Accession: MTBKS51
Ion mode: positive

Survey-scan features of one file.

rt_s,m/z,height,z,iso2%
1021,499.406,1.2e2,-,-
1021,694.601,1.0e2,-,-
1021,581.479,9.6e1,-,-
1021,406.335,9.5e1,-,-
1021,384.355,8.9e1,-,-
1021,352.321,8.7e1,-,-
1021,553.452,8.0e1,-,-
1021,607.296,7.6e1,-,-
1021,975.543,1.7e2,-,-
1021,599.515,1.7e2,-,-
1021,557.460,1.6e2,-,-
1021,597.510,1.5e2,-,-
1021,957.606,1.5e2,-,-
1021,511.499,1.5e2,-,-
1021,688.669,1.5e2,-,-
1021,515.436,1.4e2,-,-
1021,998.633,1.3e2,-,-
1021,726.645,1.3e2,-,-
1021,514.434,1.2e2,-,-
1021,663.644,1.2e2,-,-
1021,680.698,9.4e1,-,-
1021,527.533,9.2e1,-,-
1021,431.340,8.2e1,-,-
1021,433.359,7.9e1,-,-
1021,980.628,7.9e1,1,-
1021,1891.184,7.6e1,1,-
1021,982.661,5.5e1,-,-
1022,503.421,1.8e2,-,-
1022,567.569,1.5e2,-,-
1022,515.427,1.4e2,-,-
1022,555.461,1.2e2,-,-
1022,366.328,1.2e2,-,-
1022,655.566,1.2e2,-,-
1022,1038.656,9.2e1,-,-
1022,422.371,8.5e1,-,-
1022,542.566,7.9e1,-,-
1022,754.655,7.7e1,-,-
1022,1005.623,7.3e1,-,-
1022,724.675,7.1e1,-,-
1022,658.506,1.7e2,-,-
1022,553.551,1.5e2,-,-
1022,1024.649,1.5e2,1,-
1022,439.396,1.2e2,-,-
1022,910.500,1.0e2,-,-
1022,486.398,9.0e1,-,-
1022,950.526,8.2e1,-,-
1022,434.375,7.9e1,-,-
1023,584.504,1.8e2,-,-
1023,424.371,1.7e2,-,-
1023,623.618,1.7e2,-,-
1023,668.618,1.7e2,-,-
1023,638.657,1.6e2,-,-
1023,461.383,1.6e2,-,-
1023,848.501,1.5e2,-,-
1023,449.385,1.5e2,-,-
1023,682.609,1.4e2,-,-
1023,476.417,1.4e2,-,-
1023,335.283,1.4e2,-,-
1023,569.455,1.3e2,-,-
1023,687.627,1.2e2,-,-
1023,703.560,1.1e2,-,-
1023,395.344,1.1e2,-,-
1023,624.532,1.1e2,-,-
1023,759.225,9.9e1,-,-
1023,381.328,9.9e1,-,-
1023,411.366,9.7e1,-,-
1023,976.546,9.4e1,-,-
1023,999.644,8.4e1,-,-
1023,980.611,7.8e1,-,-
1023,369.328,7.5e1,-,-
1023,894.494,7.3e1,-,-
1023,744.732,5.5e1,-,-
1023,575.528,1.6e2,-,-
1023,525.517,1.6e2,-,-
1023,645.602,1.5e2,-,-
1023,568.469,1.4e2,-,-
1023,462.402,1.3e2,-,-
1023,481.339,1.3e2,-,-
1023,415.309,1.2e2,-,-
1023,486.404,1.1e2,-,-
1023,716.698,9.2e1,-,-
1023,760.223,8.9e1,-,-
1023,472.392,8.5e1,-,-
1023,791.594,7.5e1,-,-
1024,710.631,1.2e2,-,-
1024,758.220,1.2e2,-,-
1024,539.432,8.0e1,-,-
1024,556.587,7.8e1,-,-
1024,557.467,1.7e2,-,-
1024,631.570,1.7e2,-,-
1024,424.377,1.6e2,-,-
1024,498.502,1.5e2,-,-
1024,366.322,1.2e2,-,-
1024,934.523,1.1e2,-,-
1024,746.582,1.1e2,-,-
1024,483.467,1.1e2,-,-
1024,570.596,9.1e1,-,-
1024,744.587,8.6e1,-,-
1024,456.449,8.1e1,-,-
1024,367.316,7.2e1,-,-
1024,541.560,7.1e1,-,-
1024,409.358,6.4e1,-,-
1025,441.366,1.8e2,-,-
1025,688.666,1.6e2,-,-
1025,447.368,1.4e2,-,-
1025,583.601,1.1e2,-,-
1025,381.326,1.1e2,-,-
1025,853.466,1.1e2,-,-
1025,405.319,1.1e2,-,-
1025,435.371,1.0e2,-,-
1025,625.647,9.5e1,-,-
1025,368.315,6.9e1,-,-
1025,513.523,6.5e1,-,-
1025,452.414,1.7e2,-,-
1025,445.336,1.7e2,-,-
1025,652.669,1.5e2,-,-
1025,596.510,1.3e2,-,-
1025,555.453,1.1e2,-,-
1025,555.565,1.0e2,-,-
1025,471.373,9.1e1,-,-
1026,685.593,1.5e2,-,-
1026,631.594,1.4e2,-,-
1026,638.540,1.3e2,-,-
1026,597.498,1.2e2,-,-
1026,436.388,1.2e2,-,-
1026,394.343,1.0e2,-,-
1026,470.471,9.9e1,-,-
1026,718.708,9.1e1,-,-
1026,500.424,9.0e1,-,-
1026,527.540,8.9e1,-,-
1026,754.671,8.1e1,-,-
1026,412.389,6.8e1,-,-
1026,862.496,6.6e1,-,-
1026,427.400,6.3e1,-,-
1026,715.571,5.6e1,-,-
1026,668.603,1.3e2,-,-
1026,666.691,1.1e2,-,-
1026,745.581,9.4e1,-,-
1026,744.579,8.9e1,-,-
1026,730.706,8.0e1,-,-
1026,472.385,7.2e1,-,-
1026,732.731,6.9e1,-,-
1026,313.241,5.1e1,-,-
1027,495.463,1.8e2,-,-
1027,455.400,1.6e2,-,-
1027,740.654,1.1e2,-,-
1027,380.332,1.0e2,-,-
1027,889.542,9.4e1,-,-
1027,533.364,6.7e1,-,-
1027,382.338,6.7e1,-,-
1027,712.628,1.7e2,-,-
1027,490.434,1.7e2,-,-
1027,515.428,1.6e2,-,-
1027,641.555,1.5e2,-,-
1027,437.385,1.4e2,-,-
1027,569.472,1.4e2,-,-
1027,488.414,1.2e2,-,-
1027,499.405,1.2e2,-,-
1027,746.569,1.2e2,-,-
1027,737.597,9.2e1,-,-
1027,433.354,8.3e1,-,-
1027,217.112,7.8e1,-,-
1027,745.593,7.6e1,-,-
1027,723.604,7.5e1,-,-
1027,742.718,6.8e1,-,-
1027,514.533,6.3e1,-,-
1028,451.399,1.8e2,-,-
1028,690.670,1.7e2,-,-
1028,611.520,1.4e2,-,-
1028,740.640,1.1e2,-,-
1028,484.492,8.9e1,-,-
1028,403.309,8.4e1,-,-
1028,426.399,8.2e1,-,-
1028,369.322,6.5e1,-,-
1028,384.349,5.5e1,-,-
1028,734.741,5.4e1,-,-
1028,363.303,4.5e1,-,-
1028,450.405,1.7e2,-,-
1028,393.324,1.6e2,-,-
1028,658.516,1.6e2,-,-
1028,476.416,1.5e2,-,-
1028,627.551,1.5e2,-,-
1028,459.362,1.5e2,-,-
1028,726.637,1.5e2,-,-
1028,583.497,1.4e2,-,-
1028,541.446,1.2e2,-,-
1028,425.381,1.1e2,-,-
1028,383.338,9.9e1,-,-
1028,705.550,9.6e1,-,-
1028,421.348,9.5e1,-,-
1028,411.360,8.9e1,-,-
1028,418.339,6.3e1,-,-
1028,693.710,6.1e1,-,-
1028,789.618,5.9e1,-,-
1029,545.478,1.7e2,-,-
1029,462.403,1.4e2,-,-
1029,527.438,1.4e2,-,-
1029,569.591,1.0e2,-,-
1029,489.337,8.7e1,-,-
1029,392.310,8.3e1,-,-
